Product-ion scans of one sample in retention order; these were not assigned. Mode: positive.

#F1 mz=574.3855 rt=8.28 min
```text
276.231 (999)
321.145 (254)
277.230 (148)
322.147 (134)
491.768 (47)
385.801 (43)
119.961 (39)
469.759 (37)
537.984 (37)
115.969 (36)
299.084 (33)
322.238 (32)
429.131 (32)
279.110 (31)
```

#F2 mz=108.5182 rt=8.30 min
```text
87.005 (999)
96.009 (714)
93.001 (380)
98.003 (333)
```

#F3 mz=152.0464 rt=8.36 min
```text
152.050 (999)
123.093 (102)
128.017 (102)
135.073 (47)
```

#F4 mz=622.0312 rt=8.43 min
```text
622.030 (999)
540.007 (159)
297.235 (56)
331.953 (55)
264.937 (50)
306.825 (49)
477.986 (47)
366.137 (44)
605.293 (44)
83.983 (43)
355.011 (43)
537.829 (41)
330.957 (40)
580.964 (40)
620.436 (40)
396.971 (38)
246.920 (37)
494.650 (37)
332.970 (35)
413.983 (35)
247.098 (34)
393.977 (34)
619.402 (34)
277.242 (32)
286.988 (32)
309.944 (32)
619.738 (32)
371.037 (31)
450.149 (31)
480.893 (31)
222.965 (30)
336.959 (30)
395.977 (30)
503.694 (30)
515.790 (30)
519.009 (30)
```

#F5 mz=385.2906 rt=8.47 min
```text
385.290 (999)
363.228 (260)
82.946 (189)
308.047 (180)
149.097 (133)
367.896 (133)
80.948 (128)
341.415 (118)
241.125 (104)
351.144 (104)
90.977 (90)
341.967 (90)
350.134 (85)
356.896 (76)
147.996 (57)
319.834 (57)
379.059 (52)
```

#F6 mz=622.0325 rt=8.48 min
```text
622.028 (999)
619.437 (118)
540.013 (72)
207.108 (67)
416.983 (59)
413.973 (57)
267.948 (52)
472.857 (52)
245.937 (51)
248.987 (51)
548.786 (51)
225.934 (45)
451.193 (45)
420.823 (41)
476.024 (41)
591.060 (40)
130.095 (39)
466.773 (39)
292.937 (37)
393.965 (37)
411.038 (37)
331.951 (36)
203.087 (35)
418.795 (35)
433.825 (35)
506.585 (35)
220.937 (31)
281.099 (31)
290.922 (31)
309.946 (31)
410.785 (31)
436.036 (31)
543.865 (31)
196.126 (29)
272.943 (29)
313.272 (29)
```

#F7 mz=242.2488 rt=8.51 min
```text
242.248 (999)
98.975 (62)
240.223 (58)
90.979 (54)
161.984 (48)
189.051 (46)
212.086 (44)
116.986 (40)
197.126 (38)
184.900 (36)
223.212 (36)
172.109 (34)
203.136 (32)
213.056 (26)
228.046 (22)
```

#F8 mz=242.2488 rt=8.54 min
```text
242.249 (999)
125.998 (44)
187.039 (32)
219.992 (25)
135.087 (24)
102.076 (23)
160.920 (23)
197.057 (23)
187.894 (22)
174.057 (21)
85.101 (20)
162.011 (17)
102.093 (16)
129.063 (14)
218.116 (14)
130.126 (13)
171.955 (13)
191.056 (13)
226.176 (12)
240.178 (9)
```

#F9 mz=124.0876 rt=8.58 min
```text
124.089 (999)
112.942 (55)
90.953 (49)
82.949 (38)
```

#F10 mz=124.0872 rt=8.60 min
```text
124.089 (999)
83.061 (72)
102.969 (46)
84.043 (41)
```

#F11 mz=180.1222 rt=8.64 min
```text
169.112 (999)
163.091 (853)
111.118 (500)
108.963 (479)
178.128 (437)
170.048 (375)
```

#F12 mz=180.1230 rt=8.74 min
```text
178.126 (999)
169.114 (799)
123.078 (700)
83.058 (574)
176.985 (574)
140.962 (524)
```

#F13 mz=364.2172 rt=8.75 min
```text
336.222 (999)
364.212 (463)
272.169 (104)
338.211 (104)
238.121 (98)
249.901 (98)
308.944 (95)
302.253 (86)
302.881 (86)
312.980 (83)
362.234 (83)
197.054 (80)
227.886 (80)
302.196 (61)
82.943 (58)
224.118 (58)
257.136 (58)
318.218 (58)
279.174 (55)
319.227 (55)
337.234 (55)
172.952 (52)
242.107 (52)
318.879 (37)
338.936 (37)
```

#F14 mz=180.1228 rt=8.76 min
```text
169.114 (999)
178.121 (999)
155.975 (622)
173.968 (471)
141.088 (452)
144.984 (452)
123.126 (434)
97.098 (415)
96.969 (377)
93.071 (339)
177.851 (226)
```

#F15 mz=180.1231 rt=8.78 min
```text
140.084 (999)
180.122 (653)
155.980 (615)
157.976 (577)
155.934 (519)
169.120 (519)
97.065 (442)
162.104 (442)
165.025 (365)
171.836 (365)
81.065 (346)
157.104 (346)
161.131 (346)
177.816 (327)
162.177 (307)
173.034 (230)
176.959 (230)
```

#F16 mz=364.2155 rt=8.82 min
```text
364.217 (999)
336.222 (726)
337.229 (221)
318.205 (185)
334.201 (177)
354.232 (132)
206.000 (128)
302.256 (128)
226.116 (116)
350.201 (112)
238.134 (108)
319.241 (108)
99.079 (104)
333.865 (104)
335.211 (104)
216.087 (96)
217.077 (96)
229.005 (96)
314.912 (88)
317.160 (88)
84.958 (84)
319.213 (84)
244.118 (80)
246.233 (80)
265.073 (80)
290.143 (76)
352.204 (68)
98.972 (64)
257.064 (64)
321.025 (64)
340.136 (64)
158.955 (60)
189.063 (56)
82.074 (52)
341.061 (52)
```

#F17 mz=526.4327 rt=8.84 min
```text
526.428 (999)
327.201 (688)
509.402 (197)
328.227 (180)
328.201 (134)
218.971 (114)
430.160 (100)
175.139 (94)
288.165 (94)
329.210 (94)
396.104 (94)
133.953 (87)
488.156 (84)
354.698 (80)
89.052 (77)
370.824 (77)
302.247 (74)
198.150 (70)
397.984 (70)
210.104 (67)
372.039 (67)
420.806 (67)
428.937 (67)
197.120 (63)
231.940 (63)
297.051 (63)
306.976 (63)
371.876 (63)
433.038 (63)
518.986 (63)
151.090 (60)
177.119 (60)
179.147 (60)
503.027 (60)
162.989 (57)
377.318 (57)
```

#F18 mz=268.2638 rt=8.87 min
```text
81.072 (999)
229.943 (978)
100.072 (914)
86.069 (893)
153.122 (786)
233.187 (744)
184.171 (723)
192.897 (680)
112.123 (659)
156.139 (659)
84.089 (638)
107.087 (595)
139.145 (595)
238.935 (595)
115.112 (574)
202.078 (574)
149.135 (553)
212.143 (553)
155.045 (531)
151.148 (489)
111.116 (446)
97.102 (425)
175.112 (425)
225.908 (383)
251.211 (383)
105.034 (361)
220.906 (361)
201.082 (340)
123.100 (298)
135.005 (298)
212.204 (276)
100.111 (255)
163.145 (255)
```

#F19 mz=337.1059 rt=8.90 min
```text
337.107 (999)
83.087 (103)
280.262 (95)
174.007 (88)
174.903 (74)
133.100 (72)
312.002 (72)
307.220 (65)
165.166 (56)
257.872 (54)
196.050 (50)
263.243 (47)
249.190 (45)
149.024 (40)
183.047 (40)
185.996 (40)
249.850 (40)
270.096 (40)
332.889 (40)
193.047 (38)
264.239 (38)
306.044 (38)
286.949 (36)
```

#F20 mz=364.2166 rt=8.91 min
```text
336.220 (999)
364.216 (236)
340.211 (116)
354.231 (108)
192.129 (105)
189.053 (88)
292.892 (82)
242.105 (79)
311.094 (79)
178.119 (77)
302.243 (77)
334.177 (77)
337.218 (77)
362.333 (77)
272.157 (71)
184.963 (68)
184.068 (65)
202.070 (65)
179.977 (60)
259.016 (60)
316.109 (60)
352.219 (60)
245.881 (57)
318.214 (57)
246.312 (54)
316.195 (54)
317.073 (54)
331.895 (51)
82.940 (48)
226.947 (48)
332.206 (37)
301.930 (34)
```

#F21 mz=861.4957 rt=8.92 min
```text
861.502 (999)
689.354 (815)
775.420 (532)
690.355 (309)
757.409 (291)
465.203 (189)
843.497 (156)
171.119 (153)
381.177 (130)
677.375 (127)
240.078 (119)
857.554 (119)
776.421 (117)
777.437 (117)
127.042 (114)
336.267 (109)
858.532 (106)
465.043 (101)
123.121 (96)
302.246 (96)
351.236 (96)
659.307 (96)
439.169 (93)
149.134 (88)
334.249 (88)
430.729 (86)
247.200 (83)
247.139 (80)
281.181 (80)
543.012 (75)
317.145 (73)
466.218 (73)
511.230 (73)
731.380 (73)
107.085 (70)
133.103 (70)
```

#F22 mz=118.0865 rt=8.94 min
```text
118.088 (999)
103.959 (50)
114.967 (32)
```

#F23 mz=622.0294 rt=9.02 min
```text
622.030 (999)
540.006 (113)
248.917 (68)
261.173 (53)
366.261 (51)
477.992 (48)
243.935 (47)
244.924 (40)
278.976 (40)
294.939 (40)
330.100 (40)
327.963 (39)
475.998 (39)
229.929 (37)
391.977 (37)
398.955 (37)
441.138 (37)
541.383 (37)
221.138 (36)
264.862 (36)
446.026 (34)
175.106 (33)
239.176 (33)
266.067 (33)
269.932 (33)
438.729 (33)
579.377 (33)
619.345 (33)
245.939 (31)
268.928 (31)
294.192 (31)
313.958 (31)
397.376 (31)
82.027 (29)
281.923 (29)
337.115 (29)
```

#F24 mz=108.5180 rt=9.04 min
```text
98.512 (999)
96.010 (442)
87.007 (296)
97.514 (234)
108.520 (186)
98.015 (124)
95.510 (119)
98.423 (53)
```

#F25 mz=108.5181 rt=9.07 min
```text
87.016 (999)
95.028 (920)
86.006 (868)
87.003 (342)
104.036 (315)
```

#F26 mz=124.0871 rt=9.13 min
```text
124.086 (999)
123.088 (113)
124.062 (62)
124.038 (50)
```

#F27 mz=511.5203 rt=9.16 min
```text
256.263 (999)
151.112 (150)
430.352 (145)
489.172 (141)
414.114 (126)
509.221 (126)
482.368 (121)
173.057 (116)
229.940 (116)
163.040 (112)
235.969 (107)
271.048 (107)
388.078 (107)
172.056 (102)
257.268 (102)
358.226 (102)
408.891 (102)
275.090 (97)
340.219 (97)
445.795 (97)
194.943 (92)
198.998 (92)
296.961 (92)
300.914 (92)
443.246 (92)
469.011 (92)
478.520 (92)
162.914 (87)
218.865 (87)
257.230 (87)
468.849 (87)
473.006 (87)
490.829 (87)
406.774 (82)
167.118 (78)
223.900 (78)
```

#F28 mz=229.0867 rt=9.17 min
```text
229.089 (999)
186.951 (162)
181.952 (122)
105.036 (97)
119.979 (97)
204.964 (97)
186.066 (95)
201.053 (79)
167.090 (77)
119.951 (72)
181.972 (72)
136.046 (70)
163.952 (65)
142.992 (63)
158.901 (59)
175.040 (59)
214.066 (59)
213.055 (56)
114.973 (54)
188.078 (52)
195.144 (52)
163.043 (50)
177.126 (50)
204.992 (45)
136.955 (43)
215.069 (38)
124.969 (36)
141.950 (36)
187.040 (36)
186.977 (34)
133.081 (29)
189.056 (29)
```

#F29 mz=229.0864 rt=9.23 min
```text
229.088 (999)
175.038 (358)
163.940 (128)
213.058 (125)
128.944 (122)
159.049 (108)
187.043 (97)
154.081 (91)
178.008 (91)
186.957 (74)
105.032 (62)
144.057 (62)
152.975 (62)
177.958 (62)
204.968 (57)
169.067 (54)
145.938 (48)
163.963 (48)
211.074 (45)
131.974 (43)
204.947 (43)
181.948 (40)
```

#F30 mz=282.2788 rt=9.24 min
```text
282.282 (999)
240.264 (218)
269.140 (188)
280.269 (158)
247.238 (153)
177.163 (129)
177.976 (129)
258.893 (129)
111.083 (119)
249.146 (119)
97.065 (114)
114.090 (114)
149.131 (114)
181.162 (114)
231.841 (109)
247.216 (104)
97.094 (99)
203.886 (99)
246.230 (94)
167.187 (89)
212.202 (89)
163.035 (84)
252.985 (69)
121.100 (59)
193.895 (59)
252.041 (54)
```

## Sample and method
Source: Citrus sinensis
Instrument: maXis 4G
Preparation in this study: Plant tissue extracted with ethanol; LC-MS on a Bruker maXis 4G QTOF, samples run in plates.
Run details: health: Survivor; hlb disease rating: 1; genotype: rootstock: 897 (Cleo x Flying Dragon Trifoliate); strain: Ruby Red; material: Leaf
Study: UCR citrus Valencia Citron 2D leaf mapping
